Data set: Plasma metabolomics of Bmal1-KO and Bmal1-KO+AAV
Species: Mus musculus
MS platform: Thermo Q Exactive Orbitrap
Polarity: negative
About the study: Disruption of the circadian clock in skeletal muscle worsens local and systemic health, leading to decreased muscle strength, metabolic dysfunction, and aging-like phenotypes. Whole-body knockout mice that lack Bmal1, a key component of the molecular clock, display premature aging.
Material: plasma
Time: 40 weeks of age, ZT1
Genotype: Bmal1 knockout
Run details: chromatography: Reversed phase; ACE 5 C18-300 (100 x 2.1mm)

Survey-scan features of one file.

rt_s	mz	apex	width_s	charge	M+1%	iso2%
78	92.006	8.1e4	7	-	-	-
79	263.008	2.6e5	6	-	-	-
79	253.092	9.3e4	3	-	-	-
79	115.020	8.9e4	3	-	-	-
79	126.998	1.7e5	4	-	-	-
79	189.046	7.9e4	3	-	-	-
79	307.034	3.2e5	5	-	-	-
79	232.975	2.5e5	5	-	-	-
79	149.009	1.2e5	4	-	-	-
79	247.030	1.3e5	4	-	-	-
79	375.021	9.3e4	5	-	-	-
80	188.045	3.4e5	4	-	-	-
80	71.013	2.2e5	3	-	-	-
80	231.967	8.1e4	3	-	-	-
80	203.014	4.7e5	6	-	-	-
80	208.028	8.0e4	4	-	-	-
80	208.983	7.9e4	4	-	-	-
80	218.015	1.0e5	2	-	-	-
80	425.032	8.3e4	2	-	-	-
80	133.992	8.6e4	2	-	-	-
80	89.110	4.6e5	2	-	-	-
80	114.019	2.7e5	2	-	-	-
80	199.033	2.1e5	3	-	-	-
80	311.046	2.0e5	3	-	-	-
80	88.938	1.9e5	1	-	-	-
80	263.100	1.5e5	2	-	-	-
80	168.041	9.9e4	2	-	-	-
80	145.999	8.5e4	2	-	-	-
81	189.004	5.5e5	2	-	-	-
81	355.073	1.9e5	2	-	-	-
81	191.001	1.6e5	2	-	-	-
81	259.034	1.2e5	3	-	-	-
81	285.081	1.1e5	2	-	-	-
81	185.012	9.6e4	2	-	-	-
81	224.023	5.8e5	2	1	8	-
81	210.044	2.7e5	2	-	-	-
81	432.159	1.4e5	2	-	-	-
81	301.018	9.3e4	2	-	-	-
81	195.029	9.5e4	2	-	-	-
81	217.083	1.2e5	2	-	-	-
82	145.014	6.9e5	8	-	-	-
82	210.064	1.2e5	2	-	-	-
82	458.125	1.0e5	3	-	-	-
82	557.255	3.6e5	2	1	27	-
82	117.075	3.3e5	3	-	-	-
82	218.103	2.5e5	3	1	16	-
82	614.177	1.2e5	2	1	29	-
82	502.151	9.7e4	2	-	-	-
82	398.073	7.9e4	2	-	-	-
82	406.111	7.8e4	2	-	-	-
82	336.083	7.4e5	3	1	12	35
82	101.024	5.5e5	5	-	-	-
82	579.237	2.1e5	2	1	26	-
82	592.196	1.7e5	2	1	43	-
82	368.119	1.5e5	2	-	-	-
82	158.082	1.3e5	3	-	-	-
82	230.103	1.3e5	2	-	-	-
82	404.069	7.8e4	2	-	-	-
82	346.111	5.7e5	3	1	15	-
82	392.116	1.3e5	2	1	17	-
82	260.114	1.0e5	2	-	-	-
83	91.028	2.2e5	1	-	-	-
83	188.949	1.2e5	9	-	-	-
83	172.985	1.0e5	8	-	-	-
84	225.061	9.6e4	21	-	-	-
84	218.982	2.0e5	8	1	9	-
84	168.041	7.8e4	2	-	-	-
85	224.999	1.6e5	8	1	5	-
85	175.024	3.3e5	4	-	-	-
85	299.122	8.8e4	3	-	-	-
85	312.941	7.8e4	4	-	-	-
85	256.976	6.9e5	4	1	8	-
86	146.028	1.3e5	5	-	-	-
86	299.085	7.8e4	3	-	-	-
87	102.956	3.1e5	34	-	-	-
87	303.083	1.5e5	3	1	15	-
87	214.970	8.2e4	9	-	-	-
87	293.054	1.3e5	4	1	13	34
87	257.078	1.0e5	3	1	15	-
88	160.842	2.1e5	5	-	-	-
88	104.954	1.2e5	34	-	-	-
88	92.927	1.1e5	7	-	-	-
88	162.839	2.0e5	5	-	-	-
88	91.028	1.1e5	6	-	-	-
89	251.065	1.0e5	3	-	-	-
89	146.046	2.4e5	5	1	6	-
90	217.029	2.6e5	3	-	-	-
90	229.082	5.6e5	3	1	9	-
90	220.976	1.8e5	3	-	-	-
90	171.041	6.4e5	3	1	7	-
90	179.007	1.3e5	3	-	-	-
90	88.040	8.1e4	8	-	-	-
90	273.989	8.0e4	4	-	-	-
90	184.020	7.8e4	3	-	-	-
91	284.018	3.2e5	4	-	-	-
91	328.107	2.9e5	3	1	15	-
91	314.100	2.5e5	3	1	19	34
91	220.939	2.2e5	7	1	4	-
91	232.005	1.9e5	4	1	7	-
91	328.044	1.6e5	4	-	-	-
